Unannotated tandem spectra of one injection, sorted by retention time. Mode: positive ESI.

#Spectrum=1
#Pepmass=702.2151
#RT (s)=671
│ Ion m/z │ height │
│ 643.5909 │ 999 │
│ 371.1025 │ 705 │
│ 153.0062 │ 518 │
│ 373.0978 │ 477 │
│ 355.0639 │ 406 │
│ 209.0087 │ 384 │
│ 372.1021 │ 384 │
│ 698.4199 │ 330 │
│ 299.0675 │ 326 │
│ 445.1287 │ 326 │

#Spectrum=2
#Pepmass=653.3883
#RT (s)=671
│ Ion m/z │ height │
│ 653.3872 │ 999 │
│ 179.0690 │ 143 │
│ 359.3000 │ 143 │
│ 222.9665 │ 140 │
│ 367.7206 │ 131 │
│ 651.3669 │ 131 │
│ 361.2054 │ 128 │
│ 636.7036 │ 128 │
│ 583.2492 │ 125 │
│ 102.0958 │ 122 │

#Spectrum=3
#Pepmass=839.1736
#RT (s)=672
│ Ion m/z │ height │
│ 184.0738 │ 999 │
│ 223.0649 │ 713 │
│ 373.0972 │ 639 │
│ 359.0304 │ 599 │
│ 357.0664 │ 479 │
│ 299.0560 │ 440 │
│ 652.5941 │ 434 │
│ 835.6542 │ 434 │
│ 301.0616 │ 422 │
│ 225.0460 │ 417 │

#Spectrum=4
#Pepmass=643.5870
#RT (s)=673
│ Ion m/z │ height │
│ 643.5859 │ 999 │
│ 137.0101 │ 580 │
│ 171.0155 │ 405 │
│ 121.0135 │ 352 │
│ 153.0035 │ 273 │
│ 173.0118 │ 170 │
│ 641.3466 │ 132 │
│ 172.0162 │ 98 │
│ 391.3100 │ 86 │
│ 183.0651 │ 84 │

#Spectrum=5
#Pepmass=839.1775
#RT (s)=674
│ Ion m/z │ height │
│ 839.1717 │ 999 │
│ 184.0739 │ 551 │
│ 372.1029 │ 344 │
│ 835.6616 │ 331 │
│ 223.0610 │ 274 │
│ 371.0983 │ 242 │
│ 836.6684 │ 220 │
│ 836.6068 │ 204 │
│ 285.0032 │ 183 │
│ 429.0820 │ 179 │

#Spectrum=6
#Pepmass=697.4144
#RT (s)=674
│ Ion m/z │ height │
│ 697.4154 │ 999 │
│ 323.1478 │ 220 │
│ 694.1248 │ 213 │
│ 299.0613 │ 181 │
│ 382.3189 │ 174 │
│ 635.0288 │ 167 │
│ 271.1169 │ 164 │
│ 124.0433 │ 160 │
│ 529.2099 │ 156 │
│ 184.0712 │ 146 │

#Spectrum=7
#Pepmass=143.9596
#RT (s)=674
│ Ion m/z │ height │
│ 121.9662 │ 999 │
│ 117.9613 │ 230 │
│ 133.9748 │ 198 │
│ 115.9633 │ 196 │
│ 116.9718 │ 186 │
│ 103.9547 │ 149 │
│ 131.9640 │ 107 │
│ 101.9400 │ 98 │
│ 84.9457 │ 93 │
│ 102.9693 │ 91 │

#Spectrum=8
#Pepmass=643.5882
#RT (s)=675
│ Ion m/z │ height │
│ 643.5899 │ 999 │
│ 137.0094 │ 218 │
│ 171.0141 │ 149 │
│ 121.0146 │ 125 │
│ 153.0043 │ 114 │
│ 641.3301 │ 102 │
│ 391.3100 │ 98 │
│ 392.3115 │ 77 │
│ 227.1323 │ 67 │
│ 175.1310 │ 60 │

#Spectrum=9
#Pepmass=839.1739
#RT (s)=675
│ Ion m/z │ height │
│ 839.1722 │ 999 │
│ 184.0733 │ 512 │
│ 357.0659 │ 216 │
│ 836.6694 │ 205 │
│ 299.0615 │ 201 │
│ 373.1069 │ 176 │
│ 285.0105 │ 171 │
│ 652.5964 │ 165 │
│ 146.9826 │ 151 │
│ 195.0992 │ 131 │

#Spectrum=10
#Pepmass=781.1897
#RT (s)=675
│ Ion m/z │ height │
│ 184.0731 │ 999 │
│ 781.1799 │ 451 │
│ 693.9941 │ 300 │
│ 125.0025 │ 121 │
│ 356.0729 │ 108 │
│ 297.0887 │ 90 │
│ 736.0334 │ 89 │
│ 123.0420 │ 79 │
│ 323.1172 │ 79 │
│ 126.0070 │ 77 │

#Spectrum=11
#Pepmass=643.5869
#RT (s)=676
│ Ion m/z │ height │
│ 643.5877 │ 999 │
│ 121.0132 │ 207 │
│ 137.0083 │ 166 │
│ 641.3206 │ 147 │
│ 171.0152 │ 140 │
│ 153.0050 │ 126 │
│ 391.3054 │ 108 │
│ 173.0098 │ 73 │
│ 172.0132 │ 71 │
│ 133.1032 │ 68 │

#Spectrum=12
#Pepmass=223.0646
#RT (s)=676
│ Ion m/z │ height │
│ 200.9745 │ 999 │
│ 223.0638 │ 863 │
│ 191.0028 │ 657 │
│ 209.0098 │ 635 │
│ 164.0969 │ 400 │
│ 139.9273 │ 378 │
│ 207.0362 │ 357 │
│ 141.9295 │ 293 │
│ 153.9544 │ 293 │
│ 170.9698 │ 293 │

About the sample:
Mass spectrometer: maXis 4G
Run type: blank
Dataset: Nobel twin study blood plasma
Tags: blood, serum, twins, NAFLD, Cirrhosis
Repository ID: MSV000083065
